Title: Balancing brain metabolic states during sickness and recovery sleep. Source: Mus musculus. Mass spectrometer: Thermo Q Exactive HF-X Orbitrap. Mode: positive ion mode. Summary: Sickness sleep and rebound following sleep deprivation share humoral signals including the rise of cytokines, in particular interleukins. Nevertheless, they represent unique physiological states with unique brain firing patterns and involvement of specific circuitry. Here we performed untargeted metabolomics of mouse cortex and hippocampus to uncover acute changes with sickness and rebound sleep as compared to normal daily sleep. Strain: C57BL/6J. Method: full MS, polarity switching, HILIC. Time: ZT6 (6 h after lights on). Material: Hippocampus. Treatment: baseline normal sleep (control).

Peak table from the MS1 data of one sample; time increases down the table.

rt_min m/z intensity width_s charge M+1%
10.96 277.1022 6.2e5 7 - -
10.96 355.2831 4.1e5 25 - -
10.96 146.9800 4.0e5 17 - -
10.96 122.0961 3.3e5 11 - -
10.98 176.9767 3.3e6 16 - -
10.98 352.8828 2.3e6 13 - -
10.98 393.9187 8.2e5 18 - -
10.98 120.0653 3.0e5 10 - -
11.00 709.7884 8.7e5 19 - -
11.00 172.0964 3.7e5 20 - -
11.01 338.3408 4.5e5 74 - -
11.03 176.9285 5.9e5 20 - -
11.05 128.1067 2.9e6 42 - -
11.05 621.1911 7.4e5 8 - -
11.05 212.0885 5.5e5 7 - -
11.05 659.8220 5.4e5 9 - -
11.05 194.0172 3.7e5 18 - -
11.05 176.9484 3.0e5 9 - -
11.05 101.0707 2.8e5 58 - -
11.07 109.0758 7.9e5 16 - -
11.07 709.9321 7.7e5 33 - -
11.07 171.1488 3.9e5 14 - -
11.07 176.9357 3.0e5 25 - -
11.09 260.1961 3.0e6 10 1 13
11.09 126.1023 2.6e6 12 1 8
11.09 263.0865 8.8e5 9 - -
11.09 714.5572 4.1e5 20 3 78
11.11 621.5683 7.3e5 6 - -
11.11 245.0762 4.7e5 8 - -
11.11 176.9425 2.8e5 16 - -
11.11 230.1394 2.7e5 10 - -
11.13 249.0710 6.9e5 8 - -
11.15 212.0887 4.9e5 29 - -
11.15 176.9289 2.8e5 12 - -
11.16 259.9657 4.6e5 127 - -
11.16 714.7234 4.4e5 26 - -
11.16 164.0665 4.0e5 26 - -
11.18 621.6922 5.7e5 11 - -
11.18 213.0941 4.9e5 18 - -
11.18 90.0912 3.9e5 38 - -
11.18 212.1004 3.8e5 21 - -
11.20 205.1541 1.5e6 12 - -
11.20 621.5669 6.3e5 9 - -
11.20 710.3621 4.1e5 17 - -
11.20 195.1223 3.8e5 105 - -
11.22 188.1151 1.3e6 8 2 17
11.22 429.0874 1.1e6 629 - -
11.22 235.9658 5.8e5 294 - -
11.22 709.6449 3.9e5 10 - -
11.22 375.2227 3.2e5 7 - -
11.24 148.0601 7.4e5 248 - -
11.26 104.0704 5.9e6 15 - -
11.26 194.0840 4.3e6 50 - -
11.26 621.3166 8.0e5 8 - -
11.26 165.1131 2.9e5 20 - -
11.28 104.1146 1.4e6 4 - -
11.28 212.0706 4.0e5 25 - -
11.29 118.0860 5.5e6 9 - -
11.29 710.2192 6.7e5 7 - -
11.31 444.0302 9.6e5 8 - -
11.31 779.6992 2.9e5 12 - -
11.33 130.0496 4.9e6 15 - -
11.35 195.9766 6.2e5 37 - -
11.37 135.1012 3.6e6 44 - -
11.39 176.9910 1.7e6 15 - -
11.39 354.9134 3.6e5 35 - -
11.42 129.0179 9.8e5 7 - -
11.42 147.0285 5.4e5 8 - -
11.44 139.0023 6.4e5 8 - -
11.44 193.0338 3.0e5 10 - -
11.46 265.1110 6.4e5 18 - -
11.46 76.0755 4.0e5 11 - -
11.48 132.1016 2.6e6 51 - -
11.48 212.1198 4.2e5 27 - -
11.50 130.0496 4.3e6 35 - -
11.50 176.9664 1.8e6 22 - -
11.50 176.9668 1.7e6 22 - -
11.50 193.9932 7.5e5 13 - -
11.50 122.0710 2.8e5 13 - -
11.52 152.1278 5.9e6 80 1 7
11.52 135.1012 4.1e6 12 - -
11.52 406.1443 3.8e5 7 - -
11.54 104.0704 5.7e6 12 - -
11.54 176.9519 1.8e6 7 - -
11.54 341.0024 1.7e6 9 1 7
11.54 74.0962 7.5e5 28 - -
11.54 516.9659 7.2e5 10 - -
11.54 117.0907 6.3e5 28 - -
11.54 614.7707 4.3e5 11 - -
11.54 212.0691 4.3e5 20 - -
11.55 322.9917 3.9e6 8 1 6
11.55 193.1332 3.0e5 66 - -
11.57 95.9964 4.3e5 13 - -
11.57 224.0760 3.6e5 9 - -
11.59 129.0655 7.9e5 4 - -
11.59 212.1006 4.7e5 34 - -
11.61 306.0745 5.5e5 9 - -
11.61 316.9131 4.9e5 10 - -
11.61 492.8763 4.0e5 9 - -
11.61 119.0853 3.2e5 228 - -
